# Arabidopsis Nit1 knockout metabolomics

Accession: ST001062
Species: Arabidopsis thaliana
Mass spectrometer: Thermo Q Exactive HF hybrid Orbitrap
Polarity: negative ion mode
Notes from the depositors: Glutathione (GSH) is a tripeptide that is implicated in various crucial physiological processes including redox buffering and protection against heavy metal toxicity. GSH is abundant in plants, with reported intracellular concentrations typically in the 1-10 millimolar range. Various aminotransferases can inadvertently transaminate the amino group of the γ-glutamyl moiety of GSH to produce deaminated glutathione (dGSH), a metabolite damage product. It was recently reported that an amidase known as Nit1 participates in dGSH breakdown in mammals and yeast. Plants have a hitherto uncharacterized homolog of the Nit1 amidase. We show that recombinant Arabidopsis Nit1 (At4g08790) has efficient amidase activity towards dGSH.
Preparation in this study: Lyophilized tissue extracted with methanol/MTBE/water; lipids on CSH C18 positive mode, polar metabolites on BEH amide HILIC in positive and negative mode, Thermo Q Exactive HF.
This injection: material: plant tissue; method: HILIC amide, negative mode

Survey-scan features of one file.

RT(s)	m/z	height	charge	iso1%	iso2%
547	268.086	5.2e5	-	-	-
547	100.932	4.5e5	-	-	-
547	261.073	4.3e5	-	-	-
547	275.041	4.0e5	-	-	-
547	231.955	3.7e5	-	-	-
547	325.057	3.4e5	-	-	-
547	163.024	3.2e5	-	-	-
547	118.050	3.1e5	-	-	-
547	173.008	3.0e5	-	-	-
547	474.147	3.0e5	-	-	-
547	353.037	2.7e5	-	-	-
547	131.613	2.5e5	-	-	-
547	442.070	2.5e5	-	-	-
547	235.046	2.5e5	-	-	-
547	117.015	2.4e5	-	-	-
547	438.021	2.4e5	-	-	-
547	221.066	2.3e5	-	-	-
547	133.902	2.3e5	-	-	-
547	233.031	2.3e5	-	-	-
547	308.992	2.2e5	-	-	-
547	301.020	2.2e5	-	-	-
547	190.035	2.0e5	-	-	-
547	335.026	2.0e5	-	-	-
547	175.061	2.0e5	-	-	-
547	353.019	2.0e5	-	-	-
548	303.024	4.6e5	-	-	-
548	250.093	3.2e5	-	-	-
548	272.958	3.1e5	-	-	-
548	130.196	2.4e5	-	-	-
548	132.447	2.1e5	-	-	-
549	233.151	8.1e5	1	14	-
549	314.038	2.2e5	-	-	-
550	96.968	9.6e5	-	-	-
550	132.058	6.4e5	-	-	-
550	230.007	3.4e5	-	-	-
550	262.057	1.3e6	1	9	-
550	307.115	6.3e5	-	-	-
551	217.008	1.4e6	1	11	-
551	297.083	7.3e5	-	-	-
551	189.051	5.3e5	-	-	-
551	132.037	2.4e5	-	-	-
551	548.184	2.3e6	1	19	5
551	91.002	2.1e6	-	-	-
551	96.968	1.1e6	-	-	-
551	513.123	9.0e5	1	14	-
551	415.146	3.2e5	1	19	-
551	275.089	2.4e5	-	-	-
552	236.023	3.3e6	1	8	4
552	461.152	2.2e6	1	16	6
552	478.142	1.8e6	1	19	5
552	207.014	1.2e6	-	-	-
552	274.105	6.9e5	-	-	-
552	133.007	3.5e5	-	-	-
552	152.001	3.4e5	-	-	-
552	499.131	3.3e5	-	-	-
552	254.071	6.4e5	-	-	-
552	271.050	3.5e5	-	-	-
553	182.012	2.4e6	1	5	-
553	387.057	4.5e5	1	18	-
553	136.051	2.1e5	-	-	-
553	172.061	6.3e5	-	-	-
553	233.078	3.8e5	-	-	-
553	96.969	9.2e5	-	-	-
553	358.056	3.5e5	1	6	29
555	88.039	1.3e6	-	-	-
555	473.152	2.9e5	1	22	-
556	133.032	1.4e6	-	-	-
557	134.017	1.9e6	-	-	-
557	88.987	2.2e5	-	-	-
557	168.042	1.6e6	-	-	-
557	146.965	1.2e6	-	-	-
557	245.054	8.3e5	-	-	-
557	101.023	5.7e5	-	-	-
557	133.042	3.7e5	-	-	-
557	229.012	2.6e5	-	-	-
558	133.008	2.5e5	-	-	-
558	96.968	1.5e6	-	-	-
558	217.058	2.8e5	-	-	-
558	78.958	2.4e5	-	-	-
559	134.017	1.9e6	-	-	-
559	159.964	2.3e5	-	-	-
559	168.042	1.6e6	1	4	-
559	146.045	3.4e5	-	-	-
559	318.077	3.1e5	-	-	-
559	217.992	3.1e5	-	-	-
559	133.007	3.1e5	-	-	-
560	219.062	6.1e5	1	8	-
560	168.077	2.6e5	-	-	-
560	191.067	2.2e5	-	-	-
561	133.040	2.4e5	-	-	-
561	474.147	1.3e6	1	23	4
561	147.029	9.6e5	-	-	-
561	537.168	4.3e5	1	19	-
561	293.045	2.9e5	1	13	-
561	496.179	2.9e5	1	18	-
561	507.157	2.5e5	1	26	-
561	570.181	2.2e5	1	18	-
561	439.086	1.2e6	1	12	4
561	475.131	4.9e5	1	17	-
561	377.086	4.5e5	1	13	24
561	101.024	3.9e5	-	-	-
562	587.172	2.6e5	-	-	-
562	455.103	2.2e5	1	20	-
562	300.049	3.6e5	-	-	-
562	133.020	2.4e5	-	-	-
562	355.089	2.3e5	-	-	-
563	133.041	3.2e5	-	-	-
564	135.048	1.0e6	-	-	-
564	133.032	4.2e5	-	-	-
564	356.171	2.4e5	-	-	-
564	131.082	1.4e6	1	6	-
564	96.968	9.8e5	-	-	-
564	236.100	6.8e5	1	5	20
564	217.008	5.8e5	-	-	-
564	112.985	4.6e5	-	-	-
564	347.216	2.5e5	-	-	-
564	584.325	2.2e5	1	29	-
564	174.101	2.2e5	-	-	-
564	299.096	2.1e5	-	-	-
565	241.092	2.6e5	-	-	-
566	147.029	1.0e6	-	-	-
566	89.023	4.3e5	-	-	-
567	549.168	1.3e6	1	19	6
568	128.034	2.5e6	-	-	-
568	566.158	1.7e6	1	19	6
568	601.140	2.2e5	-	-	-
568	135.029	2.0e6	1	5	-
568	101.023	6.5e5	-	-	-
568	207.014	4.2e5	1	7	-
568	146.045	3.3e5	-	-	-
568	132.984	3.0e5	-	-	-
568	209.030	2.0e5	-	-	-
569	135.048	7.3e5	-	-	-
569	88.039	4.2e5	-	-	-
569	145.097	1.3e6	1	7	-
569	241.012	9.4e5	1	7	-
570	259.023	3.1e6	1	6	2
570	344.000	2.5e5	-	-	-
571	115.003	1.9e6	-	-	-
571	273.038	5.9e5	-	-	-
571	334.126	3.3e5	1	11	-
572	131.082	3.6e5	-	-	-
573	133.007	2.0e5	-	-	-
573	181.947	2.0e5	-	-	-
574	89.023	3.5e5	-	-	-
574	351.141	2.0e5	-	-	-
574	128.034	2.3e6	-	-	-
574	280.029	2.6e5	1	12	-
574	133.042	2.6e5	-	-	-
574	217.992	9.2e5	1	5	-
574	112.984	6.9e5	-	-	-
574	250.018	2.2e5	-	-	-
575	566.158	2.1e5	1	23	-
577	258.039	1.7e6	1	6	2
577	115.003	1.9e6	-	-	-
577	135.029	1.3e6	-	-	-
577	433.122	2.0e5	-	-	-
577	276.989	1.0e6	1	7	-
577	112.985	6.2e5	-	-	-
577	132.986	2.3e5	-	-	-
578	96.968	5.0e5	-	-	-
579	404.105	2.1e6	1	14	3
579	147.029	8.4e5	-	-	-
579	342.088	7.6e5	1	19	6
579	387.115	7.5e5	1	12	-
579	89.023	3.3e5	-	-	-
579	341.109	2.2e5	1	19	-
579	260.089	4.8e5	1	11	-
580	536.148	2.5e5	-	-	-
580	289.033	5.7e5	1	8	-
581	419.107	3.0e5	1	20	11
581	566.158	2.3e5	1	30	-
582	243.899	1.3e6	-	-	-
582	254.016	5.1e5	-	-	-
582	89.023	3.1e5	1	4	-
582	168.042	2.9e5	-	-	-
583	245.895	4.5e5	-	-	-
583	134.017	9.3e5	-	-	-
583	112.985	6.1e5	-	-	-
584	422.088	1.0e6	1	15	3
584	248.922	2.9e5	-	-	-
584	241.899	2.2e5	-	-	-
584	146.045	2.1e5	-	-	-
585	418.084	1.3e6	1	15	4
585	101.023	6.7e5	-	-	-
585	112.985	5.7e5	-	-	-
585	440.066	3.1e5	1	13	-
585	174.955	2.9e5	-	-	-
585	89.023	2.9e5	-	-	-
585	325.078	6.1e5	1	14	-
585	244.897	3.1e5	-	-	-
586	275.125	2.0e5	-	-	-
587	500.102	2.7e6	1	20	7
587	115.003	1.5e6	-	-	-
587	147.029	7.5e5	-	-	-
587	135.029	7.2e5	-	-	-
587	305.045	5.7e5	1	10	-
587	175.024	4.5e5	-	-	-
587	225.004	3.1e5	1	11	-
587	302.136	2.6e5	1	12	-
